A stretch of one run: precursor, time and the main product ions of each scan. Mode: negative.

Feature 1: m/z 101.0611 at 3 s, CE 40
msms <- data.frame(mz = c(66.7937, 101.0611),
  intensity = c(97, 999))

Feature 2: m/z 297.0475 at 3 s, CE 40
msms <- data.frame(mz = c(149.0103, 156.0122, 264.9821, 295.0230, 295.0600, 297.0468),
  intensity = c(940, 186, 236, 215, 195, 999))

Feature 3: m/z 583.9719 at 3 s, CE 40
msms <- data.frame(mz = c(61.0434, 121.8626, 124.9048, 162.1480, 302.2981, 359.0833),
  intensity = c(634, 736, 689, 677, 999, 665))

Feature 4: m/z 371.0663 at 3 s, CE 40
msms <- data.frame(mz = c(79.9090, 89.0430, 149.0101, 223.0287, 332.7740),
  intensity = c(157, 283, 379, 999, 131))

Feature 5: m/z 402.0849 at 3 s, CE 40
msms <- data.frame(mz = c(68.7522, 90.6561, 149.1331, 210.5284, 302.2881, 312.6863),
  intensity = c(653, 652, 674, 679, 999, 647))

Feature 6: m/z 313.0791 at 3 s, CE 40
msms <- data.frame(mz = c(54.0844, 91.0225, 177.9822, 215.0915, 271.0420, 302.3092),
  intensity = c(752, 999, 837, 752, 708, 827))

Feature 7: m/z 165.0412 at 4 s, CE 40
msms <- data.frame(mz = c(74.9909, 91.0228, 149.0099, 165.0411),
  intensity = c(81, 52, 999, 144))

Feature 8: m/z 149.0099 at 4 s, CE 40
msms <- data.frame(mz = c(53.9395, 61.3755, 64.0266, 75.4875, 145.6930, 149.0094),
  intensity = c(295, 308, 298, 304, 306, 999))

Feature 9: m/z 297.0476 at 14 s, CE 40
msms <- data.frame(mz = c(106.9045, 139.0489, 149.0098, 166.8502, 169.8729, 264.9854, 297.0490),
  intensity = c(168, 220, 661, 214, 179, 389, 999))

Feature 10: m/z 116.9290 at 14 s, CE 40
msms <- data.frame(mz = c(53.7770, 59.5477, 74.6719, 99.9261, 109.5554, 116.9286),
  intensity = c(442, 459, 497, 446, 466, 999))

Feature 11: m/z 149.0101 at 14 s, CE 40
msms <- data.frame(mz = c(50.9176, 62.0281, 74.9910, 149.0097),
  intensity = c(239, 257, 491, 999))

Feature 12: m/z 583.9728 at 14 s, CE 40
msms <- data.frame(mz = c(207.4493, 263.2229),
  intensity = c(756, 999))

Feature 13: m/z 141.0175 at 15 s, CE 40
msms <- data.frame(mz = c(57.8114, 63.2156),
  intensity = c(854, 999))

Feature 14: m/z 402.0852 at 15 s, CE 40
msms <- data.frame(mz = c(54.8290, 63.5664, 69.4730, 122.3873, 172.9617, 252.1149, 317.9322),
  intensity = c(713, 868, 718, 839, 705, 999, 730))

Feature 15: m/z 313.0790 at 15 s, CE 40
msms <- data.frame(mz = c(61.7957, 72.2949, 80.9715, 222.0460),
  intensity = c(953, 807, 999, 966))

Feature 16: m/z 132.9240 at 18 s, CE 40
msms <- data.frame(mz = c(55.2937, 70.3722, 104.3080),
  intensity = c(841, 999, 930))

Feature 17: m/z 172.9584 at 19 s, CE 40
msms <- data.frame(mz = c(57.0670, 59.9171, 126.2585, 157.6802),
  intensity = c(868, 999, 806, 997))

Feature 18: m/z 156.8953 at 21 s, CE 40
msms <- data.frame(mz = c(75.0090, 97.0659, 139.8926, 156.8953),
  intensity = c(24, 37, 58, 999))

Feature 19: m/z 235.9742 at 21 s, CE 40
msms <- data.frame(mz = c(51.1498, 59.0140, 100.1638, 149.1269, 154.4257, 183.2622, 191.9825, 196.3627, 216.3775),
  intensity = c(27, 999, 31, 31, 27, 32, 39, 30, 34))

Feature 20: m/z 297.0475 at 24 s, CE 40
msms <- data.frame(mz = c(84.7127, 149.0103, 264.9851, 297.0472),
  intensity = c(118, 427, 223, 999))

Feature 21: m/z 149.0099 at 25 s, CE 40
msms <- data.frame(mz = c(65.3205, 75.9279, 80.7465, 99.2030, 149.0101),
  intensity = c(294, 300, 297, 310, 999))

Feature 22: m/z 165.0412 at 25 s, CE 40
msms <- data.frame(mz = c(74.9907, 91.0225, 128.0205, 149.0101, 165.0409),
  intensity = c(54, 48, 44, 999, 129))

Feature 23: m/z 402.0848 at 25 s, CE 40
msms <- data.frame(mz = c(56.7690, 183.6105, 273.7936, 302.2798, 312.7217),
  intensity = c(662, 592, 669, 999, 585))

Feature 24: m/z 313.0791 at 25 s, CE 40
msms <- data.frame(mz = c(66.5801, 75.6686, 103.0278, 103.3736, 104.1500, 128.2497, 138.4744, 172.9663),
  intensity = c(832, 915, 999, 859, 922, 857, 991, 996))

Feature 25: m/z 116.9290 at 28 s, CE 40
msms <- data.frame(mz = c(60.8439, 99.9261, 116.9289),
  intensity = c(134, 388, 999))

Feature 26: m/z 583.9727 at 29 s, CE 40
msms <- data.frame(mz = c(55.9825, 73.0744, 90.0151, 292.2444, 302.2962, 515.2888),
  intensity = c(526, 550, 560, 569, 999, 551))

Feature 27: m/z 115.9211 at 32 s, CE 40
msms <- data.frame(mz = c(99.9261, 100.9262, 115.9210),
  intensity = c(421, 12, 999))

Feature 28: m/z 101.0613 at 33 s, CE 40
msms <- data.frame(mz = c(68.9985, 101.0611),
  intensity = c(30, 999))

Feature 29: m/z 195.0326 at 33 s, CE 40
msms <- data.frame(mz = c(55.8991, 58.9678, 59.0141, 60.0175, 61.0186, 152.9327, 176.8963),
  intensity = c(101, 83, 999, 145, 98, 184, 86))

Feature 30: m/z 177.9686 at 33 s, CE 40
msms <- data.frame(mz = c(59.0140, 90.9237, 91.9218, 91.9316, 92.9293, 108.9244, 150.9354, 151.9530, 177.9691),
  intensity = c(999, 45, 20, 23, 12, 14, 18, 29, 17))

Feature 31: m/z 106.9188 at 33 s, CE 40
msms <- data.frame(mz = c(85.0150, 89.9260, 90.9239, 106.9189),
  intensity = c(51, 232, 133, 999))

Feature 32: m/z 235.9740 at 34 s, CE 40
msms <- data.frame(mz = c(59.0140, 60.0174, 191.9846, 208.9510, 235.9740),
  intensity = c(999, 18, 84, 30, 52))

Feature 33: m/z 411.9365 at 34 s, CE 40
msms <- data.frame(mz = c(51.9626, 59.0140, 99.9259, 129.9032, 148.9397, 167.0947, 189.8787, 190.8755, 190.9879, 191.9851, 192.2007, 207.9511, 208.9511, 233.8676, 234.8671, 234.9761, 235.9741, 354.8670),
  intensity = c(18, 999, 46, 23, 27, 20, 18, 30, 19, 73, 16, 20, 29, 49, 46, 189, 585, 18))

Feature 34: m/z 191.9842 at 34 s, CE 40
msms <- data.frame(mz = c(59.0140, 90.9240, 91.9317, 107.9266, 149.9374, 150.9352, 191.9848),
  intensity = c(999, 24, 13, 69, 15, 16, 11))

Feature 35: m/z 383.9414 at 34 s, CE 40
msms <- data.frame(mz = c(59.0140, 107.9263, 163.1612, 164.0062, 191.9844, 193.9639, 207.9792, 235.9739, 263.1504, 298.2738),
  intensity = c(999, 39, 38, 39, 59, 122, 198, 434, 51, 42))

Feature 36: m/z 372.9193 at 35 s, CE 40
msms <- data.frame(mz = c(59.0140, 60.0173, 61.0182, 61.9886, 106.9189, 138.8792, 193.9635, 234.9766, 235.9736, 236.9730, 237.9770, 238.9700, 302.2852, 330.9097),
  intensity = c(999, 55, 61, 83, 46, 41, 161, 77, 107, 255, 44, 64, 121, 83))

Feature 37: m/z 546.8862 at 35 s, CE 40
msms <- data.frame(mz = c(59.0139, 123.9762, 302.3025, 329.8131, 518.3389),
  intensity = c(999, 471, 645, 454, 448))

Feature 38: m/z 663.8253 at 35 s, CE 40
msms <- data.frame(mz = c(73.0663, 302.2929, 366.8654, 382.3606, 544.5469),
  intensity = c(526, 999, 518, 558, 616))

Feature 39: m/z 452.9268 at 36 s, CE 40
msms <- data.frame(mz = c(57.8539, 59.0140, 66.2842, 87.6163, 88.0030, 89.5061, 89.8127, 106.5188, 107.1522, 114.1963, 142.3277, 181.6364, 191.5264),
  intensity = c(401, 999, 456, 392, 405, 408, 448, 379, 439, 401, 434, 435, 464))

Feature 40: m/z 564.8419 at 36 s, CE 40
msms <- data.frame(mz = c(83.2639, 85.3848, 101.7181, 120.8007, 131.3354, 143.5882, 248.1714, 275.6712, 276.4521, 302.2950),
  intensity = c(319, 351, 358, 333, 413, 346, 350, 438, 418, 999))

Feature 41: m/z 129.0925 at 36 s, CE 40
msms <- data.frame(mz = c(62.4230, 68.8205, 118.0207, 129.0921),
  intensity = c(571, 526, 606, 999))

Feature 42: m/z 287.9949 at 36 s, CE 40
msms <- data.frame(mz = c(59.0141, 124.1485, 149.1314, 187.7732),
  intensity = c(999, 139, 199, 160))

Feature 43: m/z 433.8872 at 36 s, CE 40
msms <- data.frame(mz = c(98.1486, 104.2258, 113.3142, 147.6250, 156.2072, 278.1482, 302.3026),
  intensity = c(413, 471, 413, 453, 463, 443, 999))

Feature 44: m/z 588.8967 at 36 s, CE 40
msms <- data.frame(mz = c(72.9626, 77.9411, 212.2078, 302.2976),
  intensity = c(703, 647, 743, 999))

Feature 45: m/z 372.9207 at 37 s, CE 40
msms <- data.frame(mz = c(59.0140, 60.0174, 61.9883, 189.1221, 193.9632, 194.9645, 235.9733, 236.9738, 327.7413, 330.9120),
  intensity = c(999, 78, 88, 63, 82, 80, 73, 274, 66, 149))

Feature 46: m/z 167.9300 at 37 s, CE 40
msms <- data.frame(mz = c(82.1544, 121.6280, 130.5445, 167.9296),
  intensity = c(488, 565, 471, 999))

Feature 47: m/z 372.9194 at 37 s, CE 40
msms <- data.frame(mz = c(59.0140, 60.0173, 62.9847, 140.8369, 168.9126, 194.9655, 236.9730, 302.3047, 330.9107),
  intensity = c(999, 105, 74, 69, 92, 83, 218, 102, 107))

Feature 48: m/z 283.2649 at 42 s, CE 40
msms <- data.frame(mz = c(283.1592, 283.1913, 283.2649, 283.3428),
  intensity = c(5, 11, 999, 5))

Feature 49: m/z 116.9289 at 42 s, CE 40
msms <- data.frame(mz = c(99.9261, 100.9262, 116.9288),
  intensity = c(344, 16, 999))

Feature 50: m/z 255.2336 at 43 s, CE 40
msms <- data.frame(mz = c(63.8117, 255.2336),
  intensity = c(10, 999))

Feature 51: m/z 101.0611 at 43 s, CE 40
msms <- data.frame(mz = c(53.0059, 101.0611),
  intensity = c(17, 999))

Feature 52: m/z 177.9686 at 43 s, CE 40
msms <- data.frame(mz = c(59.0140, 90.9238, 91.9318, 107.9268, 133.9787, 151.9532, 177.9683),
  intensity = c(999, 40, 25, 10, 10, 22, 15))

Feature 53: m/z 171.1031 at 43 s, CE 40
msms <- data.frame(mz = c(127.1124, 171.1031),
  intensity = c(80, 999))

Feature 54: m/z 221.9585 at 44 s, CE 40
msms <- data.frame(mz = c(59.0140, 63.2284, 77.5658, 84.7236, 94.6397, 106.5662, 152.3434, 177.9683),
  intensity = c(999, 63, 68, 67, 61, 53, 61, 616))

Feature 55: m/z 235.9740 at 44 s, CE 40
msms <- data.frame(mz = c(59.0140, 60.0174, 191.9845, 208.9510, 235.9742),
  intensity = c(999, 17, 83, 30, 48))

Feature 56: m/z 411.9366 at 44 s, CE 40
msms <- data.frame(mz = c(59.0140, 109.1498, 172.9450, 234.9760, 235.9744, 344.0764, 356.3242),
  intensity = c(999, 129, 133, 336, 782, 129, 156))

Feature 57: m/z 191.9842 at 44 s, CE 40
msms <- data.frame(mz = c(59.0140, 90.9239, 107.9266, 135.0735, 149.1192, 171.8362),
  intensity = c(999, 31, 56, 16, 20, 14))

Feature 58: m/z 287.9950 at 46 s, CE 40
msms <- data.frame(mz = c(59.0139, 67.4179, 116.9986, 185.4735, 195.6853, 227.9723),
  intensity = c(999, 143, 150, 142, 145, 151))

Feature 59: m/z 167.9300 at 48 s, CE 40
msms <- data.frame(mz = c(54.3007, 59.4949, 63.8229, 91.6578, 131.2455, 167.9302),
  intensity = c(428, 450, 428, 464, 426, 999))

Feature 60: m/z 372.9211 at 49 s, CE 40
msms <- data.frame(mz = c(59.0140, 72.9097, 155.2034, 193.9638, 236.9742, 302.2947),
  intensity = c(999, 128, 123, 251, 201, 218))

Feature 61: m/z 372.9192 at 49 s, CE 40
msms <- data.frame(mz = c(59.0141, 72.1046, 80.9695, 236.9745),
  intensity = c(999, 124, 142, 157))

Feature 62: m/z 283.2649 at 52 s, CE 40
msms <- data.frame(mz = c(70.8154, 283.2649),
  intensity = c(11, 999))

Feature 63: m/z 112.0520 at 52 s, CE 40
msms <- data.frame(mz = c(52.0628, 70.4012, 75.1367, 77.1130, 112.0519),
  intensity = c(25, 24, 25, 25, 999))

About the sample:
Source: Mus musculus
MS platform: Thermo Q Exactive HF hybrid Orbitrap
Study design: Metabolomics of the anterior cingulate cortex of two autism mouse models (Shank3b knockout and FMR1 knockout) compared with their wild-type controls. The design has four mice per genotype plus pooled QC runs.
Run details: genotype: FMR1 knockout; material: anterior cingulate cortex; chromatography: Reversed phase; Thermo Hypersil GOLD aQ (100 x 2.1mm,1.9um); treatment: KO; sample source: Anterior Cingulate Cortex
Study: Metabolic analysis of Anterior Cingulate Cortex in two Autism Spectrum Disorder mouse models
